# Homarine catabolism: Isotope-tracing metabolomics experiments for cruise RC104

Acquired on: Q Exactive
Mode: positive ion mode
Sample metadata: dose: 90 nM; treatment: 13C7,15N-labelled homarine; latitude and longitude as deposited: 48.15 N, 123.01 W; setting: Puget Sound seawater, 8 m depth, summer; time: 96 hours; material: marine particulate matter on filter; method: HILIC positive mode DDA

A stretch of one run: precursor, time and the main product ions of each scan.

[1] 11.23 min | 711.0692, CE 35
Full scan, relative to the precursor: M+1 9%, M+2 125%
177.0435  999
338.0500  799
285.0468  666
179.0405  584
283.0497  538
336.0529  434
88.0642  377
340.0473  298
287.0439  158
71.0377  114
391.0532  91
181.0377  65
90.0610  61
232.0437  59
230.0466  50
220.8191  48
444.0569  48
311.1832  29
446.0558  26
105.0906  25
73.0348  24
617.8127  23
125.1038  23
695.5897  22
82.8872  22
448.3578  22
377.9763  21
458.5389  21
164.1720  21
402.2198  20

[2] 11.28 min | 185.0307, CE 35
138.9987  999
137.9983  602
120.9882  414
119.9880  312
162.0152  217
144.0048  111
161.0143  107
143.0039  79
61.9520  78
157.0047  52
185.0318  43
74.9316  41
95.0497  35
59.0526  29
60.9514  29
64.9256  29
69.1013  25

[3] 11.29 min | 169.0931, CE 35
124.0065  999
104.0743  110
105.9962  98
74.9316  71
122.0846  63
151.9786  60
151.0826  39
169.0930  32
133.9681  30

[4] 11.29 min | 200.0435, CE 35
76.9286  999
153.9756  771
135.9651  397
154.0116  362
136.0011  174
171.9762  155
194.9927  127
176.9917  110
176.9818  95
177.0278  88
117.9548  84
158.9810  68
171.9861  63
119.0193  41
170.9754  37
159.0168  36
94.9390  35
152.9651  25
185.0924  20
193.9912  18
112.9492  15
137.0291  14
69.0029  13
118.0353  13
69.0918  13
79.0853  12
126.9450  12
107.0232  12
68.9602  12

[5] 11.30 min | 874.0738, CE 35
340.0473  999
338.0497  948
285.0469  829
179.0406  751
177.0436  689
287.0437  497
393.0497  447
336.0525  425
283.0498  374
446.0534  335
342.0445  322
88.0641  244
339.0494  236
181.0375  228
553.0584  216
554.0545  188
391.0533  182
394.0466  170
552.0613  144
392.0526  136
447.0488  130
499.0586  126
714.7796  125
286.0441  124
537.1564  117
105.0899  117
444.0533  117
289.0399  114
620.4284  112
63.9413  108
552.4937  108
467.5211  106
348.9466  104
497.9799  99
84.9040  93
220.2130  90

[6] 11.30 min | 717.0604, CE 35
179.0405  999
287.0437  853
340.0469  779
342.0440  648
181.0376  604
285.0466  486
177.0435  419
289.0408  401
88.0641  340
338.0494  310
90.0612  239
344.0411  115
71.0376  107
73.0347  95
183.0343  92
234.0405  75
395.0474  63
283.0497  60
232.0435  56
291.0370  52
393.0511  48
126.0375  39
107.0875  35
166.1891  34
255.7612  33
365.9211  32
384.8964  31
61.9539  31
106.9079  31
75.9852  30
105.0904  29
458.2641  28
85.9661  28
58.9625  27
98.0234  25
226.8345  25

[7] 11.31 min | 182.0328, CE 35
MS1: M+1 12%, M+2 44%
136.0011  999
117.9907  774
159.0171  199
99.9803  126
141.0065  101
58.9542  89
118.0583  28
154.0103  22
177.0267  10

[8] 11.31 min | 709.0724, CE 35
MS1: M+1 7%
177.0435  999
336.0532  630
283.0497  593
338.0502  485
285.0467  382
179.0405  358
88.0642  351
71.0377  142
230.0468  76
389.0562  60
105.0907  36
124.0408  30
90.0612  29
232.0441  23
684.7156  22
241.1125  20
160.1842  20
111.8480  18
280.1327  18

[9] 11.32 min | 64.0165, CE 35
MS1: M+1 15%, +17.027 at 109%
64.0189  999
51.3764  977
58.8179  900
53.2796  831
60.9090  774

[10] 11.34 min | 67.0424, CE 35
63.7492  999
53.9309  943
54.4706  906
50.7565  890

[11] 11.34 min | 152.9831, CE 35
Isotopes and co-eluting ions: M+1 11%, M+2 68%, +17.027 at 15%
93.0704  999
58.0659  816
131.1127  796
53.0043  774
135.9787  678

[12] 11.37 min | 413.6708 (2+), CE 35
333.1290  999
413.6709  958
404.6658  614
405.1671  228
285.1443  163
249.1232  156
334.1319  105
217.0975  97
230.1264  86
476.2028  71
164.0706  69
216.2381  66
216.2508  56
186.1000  56
175.0867  53
494.2125  52
209.0917  48
274.1160  47
197.0923  45
300.0952  42
218.1053  42
255.0975  39
190.1097  37
303.1185  33
265.0823  32
189.1021  31
161.0710  30
241.0814  29
395.6624  29
253.1180  28
210.0765  27
185.0922  27
127.0687  27
270.1201  26
246.0976  26
199.1078  25

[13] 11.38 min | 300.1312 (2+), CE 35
300.1311  999
278.1003  118
256.1051  76
255.0972  55
261.1157  42
333.1286  35
285.1439  27
248.6115  25
277.1284  23
270.6249  21
278.6012  16
217.4815  15
254.1083  15
292.6196  14
268.1053  14
245.1022  13
255.1149  12
237.1050  12
277.1105  11
252.1102  11
253.1182  10
271.1263  10
261.6169  9
238.1127  9
231.1049  9
269.6169  8
270.1205  8
263.1123  8
239.1024  8
256.6063  8
161.0710  8
183.5866  7
284.1179  7
233.1027  7
88.0398  7
269.1306  7

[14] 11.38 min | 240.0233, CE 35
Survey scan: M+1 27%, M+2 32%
193.9914  999
170.9755  565
175.9806  472
212.0013  370
194.1372  295
152.9651  259
125.0000  258
162.0310  211
86.0969  158
217.0066  145
137.9984  145
198.9962  140
160.0966  133
57.0706  127
235.0185  127
158.1537  115
150.0005  99
142.0860  99
79.0490  96
78.9523  94
52.0493  89
103.8726  89

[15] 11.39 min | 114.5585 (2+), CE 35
72.0815  999
59.0611  231
98.0969  221
79.0549  202
96.0812  138
69.0706  135
58.0659  123
70.0657  115
61.6465  90
69.6191  82
107.8762  74
66.7921  74
121.6967  73
72.0450  71
69.0493  68
55.2813  66
61.6091  61

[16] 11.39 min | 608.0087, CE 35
214.7995  999
301.9972  192
179.0400  182
338.0515  126
566.8004  112
120.8919  101
397.3860  98
181.0379  95
563.5302  93
340.0477  93
379.4212  93
198.8295  92
342.0442  89
343.2710  87
401.7649  85
325.1982  82
61.9776  77
135.8332  75

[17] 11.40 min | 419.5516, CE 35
222.1623  999
179.0406  619
382.6963  484
69.0328  450
397.0040  382
394.0008  375

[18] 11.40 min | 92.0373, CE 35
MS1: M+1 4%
52.0190  999
65.0267  282
92.0374  101
55.0214  71

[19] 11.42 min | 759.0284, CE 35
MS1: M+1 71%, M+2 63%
236.9861  999
714.9348  859
234.9893  698
311.9557  694
219.9594  669
331.0095  621
251.7199  503
63.9782  501
338.0514  493
117.9913  483
388.4055  478
74.9579  477
61.9303  469

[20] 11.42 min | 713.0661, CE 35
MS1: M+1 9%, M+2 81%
179.0405  999
177.0435  948
285.0466  846
338.0499  749
340.0471  687
88.0642  437
287.0442  398
283.0494  293
181.0375  261
336.0527  210
71.0378  166
90.0612  156
342.0450  149
232.0435  82
289.0407  78
393.0499  76
391.0528  75
230.0467  61
73.0347  53
105.0905  46
446.0572  42
242.9666  36
285.0750  35
306.2280  29
302.2485  29
319.1313  29
533.0323  28
139.8897  28
211.0818  27
73.0039  26
200.0191  25
116.1491  25
61.0181  24

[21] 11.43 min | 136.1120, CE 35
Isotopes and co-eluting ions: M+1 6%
136.1121  999
121.0888  19

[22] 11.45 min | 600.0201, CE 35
186.0884  999
64.0421  988
508.1517  977
261.7649  905
340.7184  893
571.3136  889
158.0848  869
73.0273  861
100.8788  858
212.8011  824

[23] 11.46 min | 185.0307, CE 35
138.9987  999
137.9983  679
120.9882  541
119.9879  290
162.0150  225
161.0141  93
144.0044  84
87.1003  74
61.9519  72
143.0037  62
125.0001  49
60.9512  47
185.0314  38
157.0044  37
162.0305  35
152.1827  22

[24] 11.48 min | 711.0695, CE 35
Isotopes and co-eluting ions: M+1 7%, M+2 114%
177.0435  999
338.0501  873
285.0467  771
179.0405  766
283.0498  534
336.0534  462
88.0642  396
340.0471  277
287.0443  182
71.0378  173
219.0436  96
90.0613  92
232.0437  79
230.0474  78
391.0523  61
389.0572  48
181.0379  44
105.0908  39
378.7271  35
126.9392  34
73.0349  32
393.0519  31
194.0698  30
57.0201  27
56.0247  27
425.4735  26
499.2523  26
105.8511  25
248.2676  24

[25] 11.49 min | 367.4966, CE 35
280.8755  999
245.7475  714
56.9572  702
118.1002  633

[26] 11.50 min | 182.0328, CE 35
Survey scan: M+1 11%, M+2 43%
136.0011  999
117.9907  854
159.0170  188
99.9804  150
141.0064  111
58.9541  69
154.0102  37
177.0267  15

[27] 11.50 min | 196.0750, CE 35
132.0326  999
173.0592  604
191.0696  504
140.0819  474
79.0218  289
133.0461  275
114.0226  266
190.9397  250
136.0011  246
150.0433  240
121.8852  224
163.9552  211
142.1471  208
54.0717  206
52.9817  193

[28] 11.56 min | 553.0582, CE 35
247.2326  999
377.2938  977
389.7857  941
145.1587  929
54.9790  899
473.5528  884
421.2184  872
226.8932  843
50.0173  802
133.8728  784
60.8957  775
82.9403  750

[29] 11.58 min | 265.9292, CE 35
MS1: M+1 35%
243.0199  999
261.0302  244
203.0251  177
177.0093  155
219.0199  120
193.9901  115
225.0089  99
162.9935  74
212.0006  73
260.9698  72
215.0256  67
104.1072  62
205.0043  62
153.0096  61
220.0509  58
216.9696  56
149.0529  54
75.0331  52
213.0096  50
217.0058  49
134.9992  49
226.8601  48
84.0448  48
149.9178  46
124.0943  46
56.9809  46
115.9892  45

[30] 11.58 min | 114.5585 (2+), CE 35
72.0815  999
150.9765  253
98.0968  199
218.7109  147
132.9660  135
79.0548  122
96.0813  110
55.0550  105
69.0706  90
168.9868  78
58.0660  70
70.0657  65
75.8332  56
227.4174  56
123.6954  51
99.1672  47
69.6465  46
89.1565  45
158.7701  45
74.6634  44
56.0718  43
75.8844  43
75.8377  42
